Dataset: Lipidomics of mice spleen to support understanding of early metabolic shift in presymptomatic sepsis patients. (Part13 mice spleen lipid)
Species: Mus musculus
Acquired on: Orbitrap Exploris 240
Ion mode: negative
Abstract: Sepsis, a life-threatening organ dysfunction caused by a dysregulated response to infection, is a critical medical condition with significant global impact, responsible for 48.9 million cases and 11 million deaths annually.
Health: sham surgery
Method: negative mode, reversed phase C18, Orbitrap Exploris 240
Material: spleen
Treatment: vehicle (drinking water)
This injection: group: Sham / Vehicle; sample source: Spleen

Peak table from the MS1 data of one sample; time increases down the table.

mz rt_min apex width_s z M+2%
261.892 8.87 2.4e5 52 1 -
968.554 8.87 1.6e5 10 1 24
741.527 8.91 2.2e5 11 1 -
798.544 8.92 2.2e5 9 1 19
308.908 8.92 1.4e5 57 - -
215.868 8.93 3.5e5 54 - -
494.106 8.93 2.3e5 24 - -
803.105 8.93 1.0e5 8 - -
502.138 8.94 3.5e5 22 1 66
492.109 8.94 2.5e5 50 - -
893.155 8.94 2.2e5 9 1 75
1131.134 8.94 1.2e5 11 1 87
931.625 8.94 1.2e5 10 - -
512.166 8.96 2.4e5 41 1 -
981.427 8.96 1.3e5 9 - -
722.428 8.96 1.1e5 3 - -
936.431 8.96 1.1e5 11 - -
421.226 8.97 2.2e5 12 - -
1014.089 8.97 1.7e5 9 - -
867.436 8.97 1.5e5 9 - -
995.077 8.97 1.4e5 11 - -
856.494 8.97 1.1e5 10 - -
1468.013 8.97 1.1e5 6 1 45
848.457 8.97 9.8e4 9 - -
780.471 8.98 2.5e5 11 1 43
1446.033 8.98 2.2e5 7 1 48
988.444 8.98 2.0e5 10 1 24
807.486 8.98 1.9e5 9 1 -
1015.088 8.98 1.8e5 9 1 39
868.443 8.98 1.5e5 9 1 43
1050.417 8.98 1.4e5 9 1 -
842.458 8.98 1.3e5 10 1 -
984.545 8.98 1.1e5 22 1 -
910.433 8.98 1.0e5 10 1 55
920.457 8.99 5.0e5 10 1 18
858.487 8.99 4.2e5 11 1 17
820.479 8.99 2.3e5 9 1 18
930.622 8.99 2.1e5 9 - -
884.488 8.99 1.7e5 8 1 -
1013.088 8.99 1.6e5 9 - -
904.482 8.99 9.9e4 8 1 -
806.474 9.00 1.9e5 10 - -
982.427 9.00 1.8e5 10 1 32
491.359 9.00 1.8e5 21 - -
836.494 9.00 1.5e5 9 1 46
926.476 9.00 1.2e5 11 1 -
874.462 9.00 1.1e5 11 1 -
996.083 9.01 1.7e5 13 1 -
922.578 9.01 1.6e5 10 1 -
905.554 9.03 1.2e5 8 1 -
788.581 9.04 6.7e5 18 1 -
943.184 9.04 4.2e5 9 1 97
1006.123 9.04 2.8e5 7 1 -
843.584 9.04 1.9e5 9 1 -
1021.200 9.05 4.8e5 8 1 86
977.172 9.05 1.5e5 7 1 94
946.578 9.05 1.3e5 9 1 -
933.205 9.05 1.1e5 5 1 70
970.203 9.06 3.1e5 7 1 77
983.116 9.06 1.3e5 8 1 -
998.093 9.06 1.2e5 5 1 -
863.163 9.06 1.2e5 9 - -
907.207 9.08 7.7e5 9 1 85
1008.123 9.08 2.4e5 7 1 28
461.116 9.09 2.0e5 13 - -
889.197 9.09 1.7e5 9 1 87
667.141 9.09 1.6e5 11 - -
1456.075 9.09 1.2e5 8 1 -
935.112 9.09 1.2e5 6 1 75
1025.158 9.10 6.3e5 12 1 102
751.537 9.11 1.7e5 13 - -
981.116 9.11 1.6e5 10 1 -
752.523 9.12 4.7e5 10 1 14
816.515 9.12 3.9e5 16 1 19
892.539 9.12 2.1e5 12 - -
790.539 9.12 1.9e5 12 1 27
946.474 9.12 1.5e5 17 1 -
837.523 9.12 1.3e5 13 - -
235.926 9.13 7.6e5 3 - -
239.949 9.13 5.3e5 3 - -
225.897 9.13 4.8e5 3 - -
231.932 9.13 2.3e5 13 - -
205.988 9.13 2.2e5 3 - -
951.233 9.13 2.0e5 24 - -
239.903 9.13 1.8e5 27 - -
241.946 9.13 1.7e5 3 - -
227.894 9.13 1.7e5 3 - -
1071.168 9.13 1.6e5 14 - -
954.122 9.14 4.8e5 10 1 50
953.122 9.14 4.7e5 10 - -
769.535 9.14 3.6e5 11 - -
862.519 9.14 2.7e5 12 1 -
801.127 9.14 1.9e5 9 1 54
969.486 9.14 1.9e5 12 1 -
1073.165 9.14 1.7e5 12 1 39
930.504 9.14 1.6e5 12 - -
202.079 9.15 7.6e5 22 1 -
766.539 9.15 2.9e5 14 1 -
203.087 9.15 2.1e5 22 - -
1482.091 9.15 2.0e5 8 1 43
